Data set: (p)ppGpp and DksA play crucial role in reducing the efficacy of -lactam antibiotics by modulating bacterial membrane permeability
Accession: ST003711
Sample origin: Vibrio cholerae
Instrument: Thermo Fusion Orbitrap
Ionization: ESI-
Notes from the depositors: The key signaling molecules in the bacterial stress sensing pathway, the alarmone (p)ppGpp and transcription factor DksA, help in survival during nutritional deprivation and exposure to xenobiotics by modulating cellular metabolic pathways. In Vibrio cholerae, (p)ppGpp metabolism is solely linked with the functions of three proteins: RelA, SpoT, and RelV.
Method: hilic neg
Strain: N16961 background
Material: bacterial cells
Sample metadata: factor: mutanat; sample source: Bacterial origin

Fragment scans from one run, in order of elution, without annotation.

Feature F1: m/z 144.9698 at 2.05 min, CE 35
98.118 100
104.401 98
72.824 97
90.090 95
117.577 85
101.256 81

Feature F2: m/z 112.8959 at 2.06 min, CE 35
68.995 100
88.362 19
94.767 18
96.005 17
82.808 17
72.736 15

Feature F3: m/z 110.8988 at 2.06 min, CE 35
110.899 100
93.600 25
67.835 22
88.287 19
96.910 19
90.719 19

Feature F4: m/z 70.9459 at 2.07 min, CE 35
67.192 100
60.180 95
69.037 92
55.645 92
68.696 88
60.356 86

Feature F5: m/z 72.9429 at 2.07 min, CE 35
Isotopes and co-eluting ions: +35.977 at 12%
50.181 100
68.728 99
51.076 96
59.834 95
55.179 91
56.344 91

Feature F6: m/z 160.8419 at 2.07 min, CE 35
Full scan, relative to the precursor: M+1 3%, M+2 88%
160.842 100
99.008 52
71.013 49
101.060 13

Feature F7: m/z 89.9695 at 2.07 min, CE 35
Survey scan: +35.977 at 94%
53.378 100
75.079 100
50.013 99
63.189 93

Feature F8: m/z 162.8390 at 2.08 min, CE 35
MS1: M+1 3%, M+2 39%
162.838 100
72.057 13
54.906 12
96.060 12

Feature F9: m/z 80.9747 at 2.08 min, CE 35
67.924 100
55.005 96
50.935 96
77.785 92

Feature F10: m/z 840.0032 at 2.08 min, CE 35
142.972 100
70.946 63
72.943 63
140.975 56
195.975 53
87.972 53
437.489 40
89.969 40
422.191 35
303.977 34
255.890 33
197.973 33
193.979 33
551.901 29
144.969 29
180.863 28
64.043 26
96.012 26

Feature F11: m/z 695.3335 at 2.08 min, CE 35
140.975 100
142.973 91
87.972 86
195.976 59
70.946 59
125.946 54
72.943 51
463.987 45
193.978 39
197.973 39
123.949 38
144.969 33
407.988 31
435.489 29
301.983 25
436.488 23
246.982 23
227.202 22

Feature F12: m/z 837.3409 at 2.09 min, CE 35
70.946 100
142.973 86
140.975 85
462.989 74
87.972 72
195.976 64
72.943 62
409.985 55
125.946 51
123.949 50
89.969 45
356.983 40
144.969 28
193.979 28
426.988 27
445.321 26
488.496 24
489.497 24

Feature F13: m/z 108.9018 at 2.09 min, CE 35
108.902 100
71.155 22
70.865 20
51.035 20
54.482 19
59.568 18
56.667 18
63.905 15

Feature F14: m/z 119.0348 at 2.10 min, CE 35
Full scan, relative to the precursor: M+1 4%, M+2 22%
59.014 100

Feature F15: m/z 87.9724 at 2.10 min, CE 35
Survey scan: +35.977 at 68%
79.109 100
83.714 85
52.625 83
57.800 80
56.717 79
86.133 78
63.820 70
62.306 69

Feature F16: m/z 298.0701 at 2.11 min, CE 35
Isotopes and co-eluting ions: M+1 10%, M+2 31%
100.040 100
89.107 70
192.985 69
162.076 66
159.180 66
248.179 65
73.036 59

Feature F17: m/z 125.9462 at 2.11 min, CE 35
68.995 100
69.994 58
54.978 51
51.002 50

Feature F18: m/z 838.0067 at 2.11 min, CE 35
70.946 100
142.973 84
445.324 77
301.983 71
87.972 69
125.946 64
195.976 62
600.148 62
542.882 57
316.689 57
89.969 56
537.519 55
177.190 54
278.867 53

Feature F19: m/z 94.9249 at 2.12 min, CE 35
94.925 100
59.926 39
53.911 37
64.927 35

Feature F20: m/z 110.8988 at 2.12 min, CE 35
110.898 100
87.047 25
70.036 24

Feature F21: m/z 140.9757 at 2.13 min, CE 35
59.014 100
79.019 3

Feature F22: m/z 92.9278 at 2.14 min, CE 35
92.927 100
65.014 62
58.092 39
63.705 36
60.498 33
86.646 33
84.578 32

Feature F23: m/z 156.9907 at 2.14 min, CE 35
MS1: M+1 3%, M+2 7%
59.014 100

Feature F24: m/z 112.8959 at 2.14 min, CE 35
68.995 100
55.578 17
105.748 15
107.871 14
69.233 13
58.912 13
51.200 13

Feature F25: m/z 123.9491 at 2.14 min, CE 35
78.739 100
60.068 88
66.122 85
58.983 79

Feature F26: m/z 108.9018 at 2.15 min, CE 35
108.902 100
57.075 23
88.037 20
60.912 20

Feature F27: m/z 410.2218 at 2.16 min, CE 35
110.899 100
108.902 50
112.895 20
110.008 13
59.013 13
342.363 11

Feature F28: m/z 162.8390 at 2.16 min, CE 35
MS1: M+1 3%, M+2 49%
162.838 100
61.145 8
114.494 8
97.032 7
66.213 7
63.025 7
59.473 6
60.469 6
102.173 6
50.301 6
58.695 6
62.826 6
52.643 6

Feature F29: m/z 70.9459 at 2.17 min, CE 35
59.513 100
60.605 93
60.379 91
67.248 90
53.475 89
53.341 89
66.057 89
52.410 88
56.659 87
54.207 86
54.804 86
55.547 85
52.264 84
50.637 84
51.911 84
59.649 83
66.736 83
51.697 82

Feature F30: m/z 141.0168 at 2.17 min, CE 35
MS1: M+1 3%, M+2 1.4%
59.014 100
